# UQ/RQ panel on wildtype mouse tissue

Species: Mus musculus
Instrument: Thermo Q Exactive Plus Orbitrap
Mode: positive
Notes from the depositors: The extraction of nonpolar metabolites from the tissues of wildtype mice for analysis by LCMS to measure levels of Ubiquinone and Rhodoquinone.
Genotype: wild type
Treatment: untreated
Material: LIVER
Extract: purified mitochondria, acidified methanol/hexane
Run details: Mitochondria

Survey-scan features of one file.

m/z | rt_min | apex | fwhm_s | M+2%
685.6 | 5.87 | 1.6e4 | 2 | -
698.4 | 5.87 | 1.5e4 | 4 | -
610.6 | 5.89 | 4.2e4 | 6 | -
846.8 | 5.90 | 3.1e4 | 4 | -
696.6 | 5.90 | 1.9e4 | 9 | -
775.6 | 5.90 | 1.5e4 | 9 | -
678.7 | 5.90 | 1.4e4 | 10 | -
995.7 | 5.90 | 1.4e4 | 7 | -
681.5 | 5.91 | 7.0e4 | 28 | -
862.7 | 5.91 | 3.1e4 | 4 | -
861.7 | 5.91 | 2.4e4 | 5 | -
610.2 | 5.92 | 2.8e4 | 7 | -
880.8 | 5.93 | 1.7e4 | 10 | -
818.7 | 5.94 | 5.5e4 | 6 | -
873.8 | 5.94 | 4.4e4 | 17 | -
839.6 | 5.94 | 3.7e4 | 7 | -
823.7 | 5.94 | 3.6e4 | 6 | -
934.7 | 5.94 | 3.4e4 | 8 | -
744.6 | 5.94 | 1.4e4 | 4 | -
865.7 | 5.95 | 9.7e4 | 7 | -
638.7 | 5.95 | 2.3e4 | 6 | -
813.6 | 5.95 | 1.9e4 | 9 | -
848.8 | 5.95 | 1.6e4 | 10 | -
610.6 | 5.96 | 4.1e4 | 4 | -
959.7 | 5.96 | 3.5e4 | 22 | -
916.8 | 5.96 | 3.2e4 | 7 | -
864.8 | 5.97 | 3.3e4 | 5 | -
631.6 | 5.97 | 2.0e4 | 12 | -
797.6 | 5.97 | 1.8e4 | 12 | -
792.7 | 5.97 | 1.7e4 | 13 | -
702.4 | 5.98 | 3.7e4 | 7 | -
887.6 | 5.98 | 3.7e4 | 6 | -
915.7 | 5.98 | 3.4e4 | 22 | -
613.6 | 5.98 | 2.7e4 | 8 | -
787.6 | 5.98 | 2.2e4 | 12 | -
693.5 | 5.98 | 1.8e4 | 18 | -
880.7 | 5.98 | 1.5e4 | 9 | -
779.2 | 5.99 | 6.6e4 | 6 | -
933.7 | 5.99 | 6.1e4 | 12 | -
615.6 | 5.99 | 5.5e4 | 12 | -
628.5 | 5.99 | 4.7e4 | 19 | -
644.5 | 5.99 | 4.4e4 | 37 | -
781.2 | 5.99 | 4.3e4 | 6 | -
853.7 | 5.99 | 2.3e4 | 12 | -
704.5 | 6.00 | 1.9e4 | 9 | -
744.6 | 6.00 | 1.4e4 | 4 | -
672.5 | 6.01 | 3.4e4 | 7 | -
632.6 | 6.02 | 2.5e4 | 2 | -
600.5 | 6.02 | 2.5e4 | 3 | -
936.8 | 6.02 | 1.6e4 | 6 | -
950.8 | 6.03 | 4.0e4 | 7 | -
862.7 | 6.03 | 1.5e4 | 5 | -
620.5 | 6.05 | 7.1e4 | 4 | -
610.6 | 6.05 | 4.5e4 | 4 | -
632.6 | 6.05 | 2.8e4 | 2 | -
940.8 | 6.05 | 2.7e4 | 12 | -
638.6 | 6.05 | 1.9e4 | 3 | -
721.5 | 6.05 | 1.6e4 | 27 | -
837.7 | 6.05 | 1.3e4 | 20 | -
908.8 | 6.06 | 4.8e4 | 6 | -
934.8 | 6.06 | 4.4e4 | 4 | -
916.8 | 6.06 | 2.6e4 | 6 | -
610.2 | 6.06 | 2.4e4 | 2 | -
696.6 | 6.06 | 1.9e4 | 7 | -
668.6 | 6.07 | 4.1e4 | 8 | -
760.6 | 6.07 | 1.4e4 | 3 | -
853.7 | 6.07 | 1.4e4 | 6 | -
862.7 | 6.07 | 1.3e4 | 10 | -
771.6 | 6.08 | 4.7e4 | 6 | -
716.6 | 6.08 | 3.0e4 | 6 | -
744.6 | 6.08 | 1.6e4 | 6 | -
684.5 | 6.08 | 1.6e4 | 4 | -
628.5 | 6.09 | 3.9e4 | 7 | -
616.6 | 6.09 | 2.8e4 | 12 | -
752.6 | 6.09 | 1.8e4 | 6 | -
738.5 | 6.09 | 1.7e4 | 19 | -
715.6 | 6.09 | 1.6e4 | 9 | -
692.6 | 6.10 | 1.6e4 | 4 | -
974.8 | 6.11 | 7.4e4 | 14 | -
684.6 | 6.11 | 1.3e4 | 11 | -
669.6 | 6.12 | 4.5e4 | 4 | -
696.6 | 6.12 | 2.5e4 | 4 | -
892.8 | 6.12 | 2.1e4 | 10 | -
604.5 | 6.13 | 4.7e4 | 4 | -
995.7 | 6.13 | 4.3e4 | 15 | 29
702.4 | 6.13 | 3.5e4 | 12 | -
714.6 | 6.13 | 2.9e4 | 10 | -
654.6 | 6.13 | 2.7e4 | 4 | -
631.6 | 6.13 | 2.3e4 | 9 | -
888.8 | 6.13 | 1.5e4 | 27 | -
757.5 | 6.13 | 1.2e4 | 7 | -
614.6 | 6.14 | 5.6e4 | 104 | -
975.8 | 6.14 | 4.7e4 | 15 | -
600.5 | 6.14 | 3.3e4 | 14 | -
667.6 | 6.14 | 2.8e4 | 4 | -
700.6 | 6.14 | 1.8e4 | 18 | -
624.6 | 6.14 | 1.6e4 | 4 | -
916.8 | 6.14 | 1.5e4 | 4 | -
656.5 | 6.14 | 1.3e4 | 2 | -
694.6 | 6.15 | 2.9e4 | 4 | -
638.6 | 6.15 | 2.3e4 | 3 | -
858.8 | 6.16 | 2.8e4 | 7 | -
636.6 | 6.17 | 3.1e4 | 6 | -
905.7 | 6.17 | 2.5e4 | 9 | -
863.7 | 6.17 | 2.1e4 | 6 | -
832.8 | 6.17 | 1.3e4 | 6 | -
604.5 | 6.18 | 3.7e4 | 2 | -
626.6 | 6.18 | 2.9e4 | 7 | -
610.2 | 6.18 | 2.7e4 | 9 | -
600.5 | 6.18 | 2.6e4 | 3 | -
742.6 | 6.18 | 1.9e4 | 12 | -
697.6 | 6.18 | 1.6e4 | 9 | -
744.6 | 6.18 | 1.4e4 | 7 | -
624.6 | 6.19 | 1.9e4 | 5 | -
610.6 | 6.20 | 9.9e4 | 6 | -
615.6 | 6.20 | 5.2e4 | 5 | -
638.6 | 6.20 | 4.9e4 | 4 | -
667.6 | 6.20 | 4.3e4 | 4 | -
654.6 | 6.20 | 4.0e4 | 4 | -
604.6 | 6.20 | 4.0e4 | 4 | -
692.6 | 6.20 | 3.2e4 | 21 | -
608.6 | 6.20 | 2.4e4 | 4 | -
880.7 | 6.20 | 2.1e4 | 9 | -
712.6 | 6.20 | 1.3e4 | 14 | -
694.6 | 6.21 | 5.0e4 | 6 | -
628.5 | 6.21 | 3.9e4 | 13 | -
716.6 | 6.21 | 2.5e4 | 10 | -
608.6 | 6.21 | 1.6e4 | 7 | -
787.6 | 6.21 | 1.4e4 | 8 | -
627.6 | 6.21 | 1.3e4 | 10 | -
613.6 | 6.22 | 2.3e4 | 10 | -
662.6 | 6.22 | 1.5e4 | 13 | -
703.5 | 6.22 | 1.3e4 | 7 | -
602.6 | 6.22 | 1.3e4 | 6 | -
670.6 | 6.23 | 3.4e4 | 6 | -
624.6 | 6.23 | 2.3e4 | 4 | -
610.6 | 6.24 | 9.8e4 | 2 | -
976.8 | 6.24 | 4.8e4 | 14 | -
654.6 | 6.24 | 4.7e4 | 2 | -
626.6 | 6.24 | 3.1e4 | 11 | -
979.8 | 6.25 | 3.7e4 | 15 | -
646.6 | 6.25 | 1.6e4 | 10 | -
830.6 | 6.25 | 1.2e4 | 27 | -
695.6 | 6.26 | 2.7e4 | 12 | -
649.5 | 6.26 | 2.2e4 | 7 | -
877.7 | 6.27 | 4.1e4 | 3 | -
609.6 | 6.27 | 1.7e4 | 4 | -
744.6 | 6.27 | 1.7e4 | 10 | -
683.6 | 6.27 | 1.4e4 | 10 | -
871.6 | 6.28 | 9.2e4 | 6 | -
903.7 | 6.28 | 8.0e4 | 7 | -
636.6 | 6.28 | 4.5e4 | 10 | -
670.6 | 6.28 | 3.5e4 | 9 | -
600.5 | 6.28 | 3.3e4 | 4 | -
702.5 | 6.28 | 3.1e4 | 15 | -
846.7 | 6.28 | 2.9e4 | 4 | -
697.7 | 6.28 | 2.8e4 | 4 | -
750.7 | 6.28 | 2.7e4 | 6 | -
851.7 | 6.28 | 2.1e4 | 5 | -
760.6 | 6.28 | 2.0e4 | 18 | -
717.6 | 6.28 | 1.4e4 | 29 | -
681.6 | 6.28 | 1.3e4 | 17 | -
638.6 | 6.29 | 1.0e5 | 6 | -
985.7 | 6.29 | 6.0e4 | 9 | -
847.8 | 6.30 | 2.7e4 | 3 | -
610.6 | 6.31 | 9.9e4 | 5 | -
654.6 | 6.31 | 4.8e4 | 8 | -
672.5 | 6.31 | 3.9e4 | 56 | -
613.6 | 6.31 | 2.9e4 | 15 | -
624.6 | 6.31 | 2.6e4 | 5 | -
608.6 | 6.31 | 2.3e4 | 6 | -
601.5 | 6.31 | 2.3e4 | 4 | -
775.6 | 6.31 | 1.6e4 | 28 | -
758.6 | 6.31 | 1.4e4 | 26 | -
874.8 | 6.32 | 8.2e4 | 3 | -
630.6 | 6.32 | 4.3e4 | 14 | -
658.5 | 6.32 | 3.3e4 | 44 | -
855.7 | 6.32 | 1.6e4 | 2 | -
629.5 | 6.32 | 1.6e4 | 13 | -
674.5 | 6.32 | 1.3e4 | 21 | -
688.5 | 6.33 | 3.4e4 | 19 | -
771.6 | 6.33 | 1.5e4 | 3 | -
694.6 | 6.34 | 5.8e4 | 8 | -
716.6 | 6.34 | 2.8e4 | 26 | -
821.7 | 6.34 | 1.4e4 | 3 | -
625.6 | 6.34 | 1.2e4 | 12 | -
853.7 | 6.35 | 5.0e4 | 3 | -
697.7 | 6.35 | 4.4e4 | 4 | -
683.6 | 6.35 | 1.9e4 | 6 | -
631.6 | 6.35 | 1.8e4 | 8 | -
652.6 | 6.35 | 1.8e4 | 5 | -
892.8 | 6.35 | 1.6e4 | 9 | -
612.6 | 6.36 | 6.6e4 | 17 | -
848.8 | 6.36 | 6.3e4 | 3 | -
615.6 | 6.36 | 4.8e4 | 9 | -
961.7 | 6.36 | 4.6e4 | 10 | -
604.5 | 6.36 | 4.0e4 | 19 | -
766.5 | 6.36 | 3.6e4 | 14 | -
702.4 | 6.36 | 3.4e4 | 7 | -
915.7 | 6.36 | 3.3e4 | 14 | -
